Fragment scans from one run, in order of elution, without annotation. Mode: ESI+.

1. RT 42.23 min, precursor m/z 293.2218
293.2210 100
276.1963 41
248.2012 31
142.9644 4

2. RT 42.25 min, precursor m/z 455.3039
455.3025 100
232.1080 22
437.2950 14
204.1137 14
224.2018 8
394.2484 3
407.2794 2
358.2899 2
213.9748 2
78.8888 2
55.9491 2
141.0938 2
58.9179 2
53.9498 2

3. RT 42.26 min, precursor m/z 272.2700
201.2044 100
200.2009 30
272.2677 5
183.1942 4
227.2200 4
226.2359 3
57.0709 3
209.2099 2
103.0762 2

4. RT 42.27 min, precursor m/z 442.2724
410.2438 100
177.0663 25
442.2711 24
393.2195 17
334.2016 13
175.0870 6
354.1826 5
424.2555 5
274.1821 4
310.1560 4
92.0514 4
434.5339 3
300.3494 3
158.1729 3

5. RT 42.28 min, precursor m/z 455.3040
455.3022 100
232.1080 16
437.2939 14
204.1134 11
224.2011 4
376.2369 3
407.2820 3
206.0932 2
394.2484 2
434.8002 2
217.0416 2

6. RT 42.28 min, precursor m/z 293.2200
293.2211 100
276.1961 21
248.2011 21
63.0656 4
63.0614 3
65.0703 3

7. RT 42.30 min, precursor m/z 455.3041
455.3020 100
437.2941 18
232.1078 14
204.1140 8
224.2015 4
206.0930 3
226.0251 2
161.9330 2

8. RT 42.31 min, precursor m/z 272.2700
201.2045 100
200.2008 28
272.2680 7
183.1941 5
227.2209 4
226.2366 2

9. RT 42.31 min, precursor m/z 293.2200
293.2213 100
276.1974 25
248.2024 25
186.7802 4
108.8518 4
171.0189 4
107.0866 4

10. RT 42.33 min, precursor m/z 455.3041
455.3023 100
232.1080 17
437.2936 14
204.1134 13
224.2012 4
394.2472 3
206.0914 3
318.9715 2
205.8564 2

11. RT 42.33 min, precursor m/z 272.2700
201.2044 100
200.2010 28
272.2675 8
183.1947 5
227.2190 5
226.2362 3
57.0709 3

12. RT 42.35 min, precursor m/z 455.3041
455.3021 100
232.1080 20
437.2935 16
224.2009 7
204.1135 7
394.2480 3
209.2089 2
200.1375 2
130.0127 1

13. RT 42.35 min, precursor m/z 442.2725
410.2437 100
177.0656 34
334.2019 19
442.2698 19
393.2160 17
175.0864 7
274.1800 6
308.8966 4
322.8001 4
254.2533 4
102.9763 4
91.8905 4
354.0189 4

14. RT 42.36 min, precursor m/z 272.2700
201.2044 100
200.2010 29
272.2677 5
183.1943 4
227.2199 3
57.0709 3
226.2363 3

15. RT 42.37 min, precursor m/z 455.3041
455.3025 100
232.1084 19
437.2945 11
204.1129 10
224.2006 6
394.2505 3
206.0925 2
112.9013 1
453.6637 1
62.0029 1

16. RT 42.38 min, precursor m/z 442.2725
410.2446 100
177.0666 33
442.2719 32
334.2016 25
393.2165 12
175.0868 11
406.2499 10
274.1799 7
319.2025 7
335.3150 6
222.0090 5
68.0507 5

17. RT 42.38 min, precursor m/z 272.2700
201.2044 100
200.2011 30
272.2677 10
227.2204 6
57.0709 5
183.1940 4
103.0760 4
226.2363 4

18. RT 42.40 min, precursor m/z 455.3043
455.3021 100
232.1080 26
204.1127 14
437.2922 11
224.2020 7
394.2475 3
196.2071 2
206.0936 2
407.2786 2
150.8696 2
129.1199 1
136.9183 1
79.9448 1
54.9093 1

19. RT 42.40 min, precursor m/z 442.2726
410.2439 100
177.0659 28
442.2700 25
334.2006 19
274.1816 19
393.2186 10
175.0870 7
81.0700 4
267.2998 4

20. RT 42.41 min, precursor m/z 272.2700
201.2043 100
200.2010 29
272.2674 13
57.0709 5
103.0761 4
198.1858 4
227.2191 4

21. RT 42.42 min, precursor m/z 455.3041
455.3025 100
232.1082 33
204.1133 17
224.2010 13
437.2916 10
407.2797 2
97.9802 2
206.0929 2
244.7292 2
192.9219 2

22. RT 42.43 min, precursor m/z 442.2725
410.2437 100
177.0658 31
442.2698 26
334.2032 18
175.0865 10
92.0502 8
393.2165 7
319.2025 6
274.1783 6
424.2598 5
302.1753 5
164.0072 5
312.2088 4
63.9997 4

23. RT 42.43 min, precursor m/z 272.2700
201.2044 100
200.2012 29
272.2680 15
57.0709 9
227.2205 6
198.1868 5
163.1488 3
69.0710 3
71.0867 3
181.1587 3
55.0555 2

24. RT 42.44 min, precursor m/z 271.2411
200.2009 100
271.2373 14
57.0709 6
103.0760 4
182.1905 4
226.2167 4
71.0865 4
83.0863 3
225.2321 3
69.0708 3
117.0915 2
85.1020 2
97.1020 2

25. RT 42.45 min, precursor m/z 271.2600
200.2009 100
271.2635 12
57.0709 7
103.0760 5
182.1905 5
226.2163 4
71.0865 4
69.0708 3
83.0863 3
117.0912 3
225.2325 3
95.0863 3
97.1016 2
85.1018 2

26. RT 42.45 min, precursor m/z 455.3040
455.3020 100
232.1080 32
204.1134 17
437.2921 14
224.2019 9
394.2484 3
407.2780 3

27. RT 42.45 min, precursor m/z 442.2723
410.2432 100
177.0663 39
442.2709 30
334.2006 24
393.2152 20
274.1790 18
175.0869 17
92.0501 8
273.7574 5
230.9105 5
98.9459 4

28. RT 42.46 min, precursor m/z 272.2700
201.2044 100
200.2010 35
272.2667 21
198.1850 10
57.0710 8
163.1484 4
104.0792 3
103.0760 3
83.0866 3
181.1591 3
226.2351 3
248.9006 3
227.2197 3
71.0864 3

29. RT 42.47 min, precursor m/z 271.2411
200.2009 100
271.2373 13
57.0710 9
103.0759 5
71.0864 4
182.1902 4
226.2165 4
117.0916 4
83.0864 3
85.1020 3
225.2322 3
69.0709 3
97.1018 2
81.0708 2

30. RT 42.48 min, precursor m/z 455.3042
455.3026 100
232.1084 29
204.1133 22
437.2934 14
224.2007 13
206.0921 2
285.3357 2
418.3626 2
83.0763 1
128.9129 1

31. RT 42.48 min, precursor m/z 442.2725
410.2441 100
177.0664 38
442.2693 27
175.0868 11
334.2019 10
424.2604 8
393.2180 8
274.1809 8
319.2022 6
139.8172 5
199.0993 5
354.7296 5
158.8324 5
92.0503 5

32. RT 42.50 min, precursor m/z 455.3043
455.3021 100
232.1082 44
204.1133 20
437.2943 13
224.2012 11
196.2058 3
161.0703 3
394.2465 2
407.2814 2
427.3141 2
206.0934 2

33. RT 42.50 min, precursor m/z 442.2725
410.2441 100
177.0665 33
334.1999 24
442.2709 21
393.2156 19
175.0866 7
92.0503 7
274.1802 7
429.4315 6
424.2615 6
150.8116 5
119.9975 5

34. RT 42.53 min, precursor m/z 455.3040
455.3024 100
232.1080 41
204.1133 23
437.2925 11
224.2019 10
394.2498 3
407.2816 3
196.2050 2
168.8018 2
445.2609 2
333.1331 2
87.8781 2
54.0513 1

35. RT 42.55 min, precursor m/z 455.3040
455.3025 100
232.1082 36
204.1129 21
437.2940 12
224.2011 11
394.2503 3
223.1097 2
92.9176 2
349.7147 2
221.8617 2
51.9753 2

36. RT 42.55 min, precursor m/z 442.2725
410.2429 100
177.0662 33
442.2694 26
334.2012 20
393.2169 9
175.0869 8
323.3105 7
319.2022 7
61.9691 5

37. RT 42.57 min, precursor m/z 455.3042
455.3021 100
232.1079 38
204.1132 23
437.2899 12
224.2012 10
407.2825 4
196.2069 3
383.1005 2
394.2463 2
190.0957 2
123.9078 2

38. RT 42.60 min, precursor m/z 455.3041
455.3022 100
232.1082 52
204.1131 28
224.2012 14
437.2915 11
407.2790 4
267.1388 3
101.8851 3
90.1164 2

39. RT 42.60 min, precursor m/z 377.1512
359.1379 100
377.1477 73
331.1448 35
281.1282 26
349.1548 23
69.0344 12
317.0941 8
335.1029 8
220.0966 7
263.1184 7
309.1234 7
250.0846 7
262.0887 6
234.0920 6

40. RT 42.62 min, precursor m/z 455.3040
455.3022 100
232.1080 54
204.1134 33
224.2016 18
437.2895 13
206.0930 4
394.2509 3
125.1544 3
196.2064 3
119.0145 3
71.0561 2
73.9188 2

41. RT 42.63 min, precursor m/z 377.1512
359.1389 100
377.1501 76
331.1433 41
349.1536 22
281.1288 20
317.0925 9
69.0344 8
242.0791 7
220.0969 5
309.1219 5
291.1153 5
139.8637 4
344.1816 4
247.1735 4

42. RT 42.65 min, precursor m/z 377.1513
359.1389 100
377.1507 87
331.1437 43
349.1557 28
281.1294 26
309.1238 19
317.0914 11
335.1022 10
289.0974 9
220.0966 8
250.0871 8
341.1292 7
69.0345 6
134.9198 6

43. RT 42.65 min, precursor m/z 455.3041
455.3025 100
232.1084 71
204.1134 43
224.2027 21
437.2943 7
196.2064 6
232.1293 4
382.0443 4
151.9969 4
265.8252 4
195.9879 3
160.1473 3

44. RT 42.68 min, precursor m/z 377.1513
359.1383 100
377.1505 67
331.1429 28
281.1281 22
349.1551 17
317.0935 9
341.1288 8
291.1128 8
214.0868 7
250.0873 6
309.1247 5
263.1184 5
335.1034 5
69.0346 5

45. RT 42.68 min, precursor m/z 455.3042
455.3027 100
232.1084 90
204.1136 49
224.2011 19
437.2913 7
427.3011 6
196.2059 6
299.9517 5
356.9194 4
214.2030 4
351.8741 4
78.0020 4

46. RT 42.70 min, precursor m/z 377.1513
377.1499 100
359.1397 89
331.1431 44
281.1285 28
349.1549 27
250.0862 10
69.0345 9
317.0916 9
242.0826 7
222.1116 6
125.8435 5
226.1706 5
90.9642 5
66.8882 5

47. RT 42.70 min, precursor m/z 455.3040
455.3025 100
232.1081 96
204.1131 49
224.2017 30
322.9906 6
236.8362 6
301.9804 5
143.9899 5
60.0260 4

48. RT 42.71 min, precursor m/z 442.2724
410.2435 100
177.0665 36
442.2700 34
334.2001 10
81.0223 7
63.0028 6
56.0723 5

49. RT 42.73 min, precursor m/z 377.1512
359.1391 100
377.1488 66
331.1447 40
281.1292 30
309.1222 14
349.1541 11
335.1012 9
69.0348 8
250.0859 8
348.2961 8
112.0201 7

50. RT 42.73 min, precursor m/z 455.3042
232.1081 100
455.3021 84
204.1137 45
224.2009 22
427.3063 5
228.1609 5
451.0818 5
177.1944 5

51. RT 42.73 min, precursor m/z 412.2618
231.0763 100
217.1584 84
395.2326 44
205.0608 33
135.0551 33
412.2606 8
213.0267 5
188.1710 5
152.8553 5
52.9170 4

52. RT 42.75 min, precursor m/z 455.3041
232.1082 100
455.3026 71
204.1131 43
224.2014 32
196.2062 6

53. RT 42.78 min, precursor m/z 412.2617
231.0763 100
217.1591 67
395.2325 45
135.0559 34
205.0607 19
412.2580 9
87.9966 5
149.9258 5
304.0606 4

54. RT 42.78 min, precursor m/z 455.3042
232.1082 100
455.3035 77
204.1134 45
224.2010 11
196.2088 6
406.4182 5
394.2578 5
318.0397 5
323.6834 5
197.7804 4
190.0986 4

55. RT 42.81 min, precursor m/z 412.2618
231.0760 100
217.1586 86
395.2333 63
135.0555 36
205.0612 29
412.2580 12
225.2511 5
145.1512 5
296.3494 5
56.9551 4
54.0031 4

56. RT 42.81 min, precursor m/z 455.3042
232.1081 100
455.3019 90
204.1132 45
224.2005 28
196.2064 7
169.9916 6
447.6971 6
391.8850 6
309.2059 5
237.1978 5
205.8540 5
69.9786 4

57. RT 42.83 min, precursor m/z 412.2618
231.0764 100
217.1587 92
395.2338 54
135.0556 36
205.0616 26
412.2591 24
175.1854 5
374.8310 5
152.9704 5
49.9997 4

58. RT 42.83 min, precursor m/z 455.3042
232.1080 100
455.3050 53
204.1128 49
224.2012 32
450.0545 6
196.2074 6
243.0723 5
238.0872 5
100.1225 5
105.1208 4
114.9712 4

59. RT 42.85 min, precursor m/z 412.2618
231.0762 100
217.1589 92
395.2348 50
135.0556 35
205.0611 25
412.2579 23
72.8781 5

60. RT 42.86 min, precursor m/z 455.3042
232.1082 100
455.3041 98
204.1132 60
224.2012 41
196.2066 12
342.7740 9
190.0980 8
218.1094 7
165.9980 7
81.0856 6
232.1462 6
309.1388 6
75.9224 6
61.0465 5

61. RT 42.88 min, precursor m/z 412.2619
231.0765 100
217.1588 86
395.2313 50
205.0612 27
135.0557 23
412.2604 21

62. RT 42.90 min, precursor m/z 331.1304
271.1076 100
269.1284 60
227.1180 21
287.1382 15
270.1106 12
272.1162 10
210.0918 9
252.1022 8
253.0978 8
285.1233 3
224.1076 3

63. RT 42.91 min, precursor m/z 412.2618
231.0767 100
217.1588 91
395.2324 55
205.0617 27
135.0556 24
412.2588 18
394.2505 7

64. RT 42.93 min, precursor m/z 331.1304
271.1078 100
269.1283 62
227.1181 20
287.1391 19
270.1118 13
210.0915 11
272.1150 9
253.0981 7
252.1018 6
224.1068 5
285.1245 3

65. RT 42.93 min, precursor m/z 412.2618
231.0769 100
217.1588 78
395.2332 48
135.0552 34
205.0614 26
135.0462 6
203.0804 6
369.0953 5
299.7861 5
53.9656 5

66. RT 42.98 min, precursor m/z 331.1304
271.1076 100
269.1284 58
227.1178 21
287.1392 17
272.1150 10
270.1130 10
210.0922 8
253.0971 6
224.1079 6
285.1232 5
252.1032 5

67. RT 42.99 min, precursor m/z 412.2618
231.0766 100
217.1590 78
395.2321 62
135.0555 35
412.2591 23
205.0612 22
191.0441 6
101.0602 6
203.0284 5
153.1592 5
64.0285 5

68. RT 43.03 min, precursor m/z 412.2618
231.0763 100
217.1590 79
395.2314 51
205.0611 28
135.0556 27
412.2599 21
101.0603 7
251.7588 6
368.9588 5
211.2509 5
103.0497 5

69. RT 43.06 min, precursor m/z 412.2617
231.0763 100
217.1585 80
395.2318 49
135.0556 35
205.0611 35
412.2588 20
382.1354 7
213.2698 6
85.9448 5

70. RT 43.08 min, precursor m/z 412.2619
231.0768 100
217.1591 88
395.2323 46
135.0557 27
205.0611 24
412.2585 9
203.0810 8
101.0606 6
202.9797 6
177.1127 5
129.8256 5

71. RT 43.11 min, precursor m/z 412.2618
231.0764 100
217.1586 83
395.2336 53
135.0557 34
412.2597 24
205.0614 21
177.0666 7
409.1332 6

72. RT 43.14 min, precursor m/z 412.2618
231.0767 100
217.1583 80
395.2340 38
135.0555 36
205.0615 32
412.2590 25
101.0604 12
408.7791 8
393.9979 7
393.0585 7

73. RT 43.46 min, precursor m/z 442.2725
410.2444 100
442.2697 56
334.2023 33
393.2175 23
424.2603 23
177.0663 22
274.1809 13
319.2010 13
175.0868 10
382.2466 9
92.0503 7
245.0131 7
282.9565 6
219.0785 6

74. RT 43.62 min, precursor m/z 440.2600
175.0866 100
408.2286 12
422.2495 8
194.0376 6

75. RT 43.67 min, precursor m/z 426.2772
175.0867 100
426.2765 24
203.0817 6
409.2498 5
408.2632 4
161.0708 3
110.8500 3
80.0079 3
180.0957 2
62.9004 2

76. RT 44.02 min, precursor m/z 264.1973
124.0396 100
264.1958 83
246.1860 18
220.2067 9
225.0441 9
80.0502 6
240.9106 6
117.1105 5

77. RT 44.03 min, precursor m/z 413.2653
413.2622 100
395.2525 71
367.2567 65
172.0824 10
86.9462 6
288.1869 6
56.0639 5

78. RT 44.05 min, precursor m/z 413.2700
395.2523 100
367.2562 98
394.8072 12
273.2228 11
205.9474 10
128.9164 10
317.2636 10

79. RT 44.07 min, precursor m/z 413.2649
413.2622 100
367.2584 53
395.2529 38
171.0798 19
213.9567 5
80.9692 4

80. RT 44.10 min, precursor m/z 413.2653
413.2623 100
367.2555 73
395.2516 54
172.0826 9
212.0611 7
372.2396 6
178.9366 6
238.7929 5
63.9556 5
65.9874 5

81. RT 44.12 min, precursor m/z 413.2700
367.2576 100
395.2522 93
171.0791 12
276.0292 8

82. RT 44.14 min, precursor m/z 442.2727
410.2433 100
59.0502 84
442.2723 67
334.2019 43
177.0660 40
117.0915 27
382.2494 24
393.2151 12
392.2321 10
274.1803 9
319.1983 8
274.7653 8
203.9881 8
178.0505 8

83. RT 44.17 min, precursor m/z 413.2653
413.2638 100
367.2563 70
395.2523 66
171.0791 11
279.1782 8
195.8822 7
281.3313 7
185.9242 6
65.0340 5
51.0691 5

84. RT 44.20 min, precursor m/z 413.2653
413.2621 100
367.2570 70
395.2513 69
171.0791 14
172.0827 7
130.0073 6
59.0217 5

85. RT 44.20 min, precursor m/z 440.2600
175.0867 100
440.2567 25
408.2286 11
371.7329 7
191.2113 6

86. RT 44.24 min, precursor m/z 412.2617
412.2594 100
366.2541 71
394.2490 65
171.0793 25
87.0450 3
331.2499 2
57.0728 2
52.0830 2

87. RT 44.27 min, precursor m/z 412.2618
412.2596 100
366.2541 73
394.2494 64
171.0789 20
81.9692 2
89.8678 2
279.9676 2
51.9338 1

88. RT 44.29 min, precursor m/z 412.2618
412.2592 100
366.2540 81
394.2488 61
171.0793 22
87.0449 2
93.0088 2
115.8806 2

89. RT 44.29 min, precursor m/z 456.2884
456.2863 100
438.2755 82
206.0924 75
204.1126 31
410.2797 27
420.2666 6
330.2066 5
420.3912 5
350.2333 5
214.0784 4
78.9757 4

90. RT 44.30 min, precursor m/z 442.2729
59.0502 100
442.2719 77
410.2440 72
117.0919 36
177.0669 30
334.2021 14
382.2506 13
424.2608 12
161.0715 11
205.0612 9
175.0868 9
219.0759 7
316.1926 7
205.2529 7

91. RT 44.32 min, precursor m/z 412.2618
412.2595 100
366.2535 61
394.2491 54
171.0792 26
87.0446 2
252.1049 2
55.9082 2
226.1226 2
139.0461 2
67.9096 2
97.9366 1
93.9172 1

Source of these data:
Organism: Streptomyces coelicolor
Acquired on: Diones UltiMate 3000
Preparation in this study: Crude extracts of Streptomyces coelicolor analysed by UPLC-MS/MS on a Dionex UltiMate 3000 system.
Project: Streptomyces data August 2019
Repository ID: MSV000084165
